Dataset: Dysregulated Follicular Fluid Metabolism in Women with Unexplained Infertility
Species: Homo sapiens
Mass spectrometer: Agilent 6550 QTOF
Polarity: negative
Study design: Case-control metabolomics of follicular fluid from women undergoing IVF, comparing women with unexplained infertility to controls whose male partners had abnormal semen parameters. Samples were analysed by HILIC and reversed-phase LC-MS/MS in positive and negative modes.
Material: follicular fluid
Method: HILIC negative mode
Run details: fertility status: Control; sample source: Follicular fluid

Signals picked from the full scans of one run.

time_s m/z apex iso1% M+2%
174 256.8763 4.2e2 - -
174 153.9127 4.1e2 - -
177 126.8807 5.7e2 - -
177 186.9384 4.0e2 - -
177 256.7779 3.8e2 - -
177 268.8007 3.4e2 - -
179 265.8421 9.2e2 - -
179 238.8802 8.1e2 - -
179 138.9165 7.4e2 - -
179 120.9360 6.6e2 - -
179 253.8273 5.4e2 - -
179 178.8638 5.2e2 - -
179 340.7967 2.5e2 - -
180 148.8627 1.0e3 - -
180 229.8721 9.3e2 - -
180 208.9163 6.5e2 - -
180 182.8976 6.3e2 - -
180 235.9257 6.1e2 - -
180 160.9772 5.2e2 - -
180 275.0896 4.9e2 - -
180 261.8486 4.8e2 - -
180 214.8773 4.1e2 - -
181 198.8550 9.9e2 - -
181 152.9780 9.3e2 - -
181 308.0990 8.3e2 - -
181 176.9355 7.9e2 - -
181 188.8601 6.9e2 - -
181 130.8887 6.2e2 - -
181 231.8682 5.2e2 - -
181 334.8383 4.2e2 - -
181 100.9065 4.0e2 - -
181 182.9557 3.8e2 - -
182 258.8164 6.7e2 - -
182 278.9158 4.0e2 - -
182 305.8182 3.6e2 - -
182 224.8432 3.4e2 - -
182 214.8519 3.1e2 - -
183 343.9934 8.3e2 - -
183 158.8923 6.3e2 - -
183 188.0547 5.9e2 - -
183 259.0218 5.5e2 - -
183 163.0003 3.8e2 - -
183 189.8702 3.7e2 - -
184 151.9190 6.3e2 - -
184 193.8591 5.2e2 - -
184 222.9046 4.2e2 - -
185 173.1034 4.9e2 - -
186 230.9533 6.0e2 - -
186 212.8854 5.7e2 - -
186 169.0140 4.5e2 - -
186 261.8923 4.3e2 - -
186 193.0342 2.6e2 - -
188 331.9280 9.3e2 - -
188 183.9118 9.0e2 - -
188 263.9129 8.8e2 - -
188 295.9503 7.5e2 - -
188 345.0081 7.4e2 - -
188 311.8816 4.8e2 - -
188 331.8908 4.4e2 - -
188 337.9258 3.5e2 - -
190 230.7645 1.0e3 - -
190 317.9781 7.9e2 - -
190 444.9565 7.6e2 - -
190 325.9110 7.1e2 - -
190 347.8957 6.8e2 - -
190 256.8224 6.7e2 - -
190 271.9248 6.4e2 - -
190 393.9283 5.9e2 - -
190 428.9887 5.9e2 - -
190 346.9926 5.8e2 - -
190 239.9481 5.6e2 - -
190 275.8791 5.3e2 - -
190 104.9255 5.2e2 - -
190 325.8563 4.6e2 - -
190 353.9093 4.4e2 - -
190 102.9103 3.4e2 - -
192 138.8611 1.0e3 - -
192 134.0328 9.4e2 - -
192 236.7584 8.7e2 - -
192 382.9545 8.3e2 - -
192 267.9527 7.8e2 - -
192 289.9366 6.9e2 - -
192 392.1102 6.5e2 - -
192 373.9019 6.5e2 - -
192 289.8784 6.4e2 - -
192 211.0003 5.7e2 - -
195 269.9288 1.1e3 - -
195 313.8785 4.8e2 - -
195 148.8989 4.7e2 - -
195 316.8744 4.6e2 - -
195 252.9833 3.4e2 - -
197 371.9054 7.3e2 - -
197 121.0287 4.7e2 - -
199 567.0198 6.7e2 - -
199 272.0883 6.1e2 - -
199 225.8976 6.1e2 - -
199 172.9578 4.3e2 - -
199 611.1436 4.2e2 - -
199 104.9552 3.6e2 - -
202 165.0369 9.0e2 - -
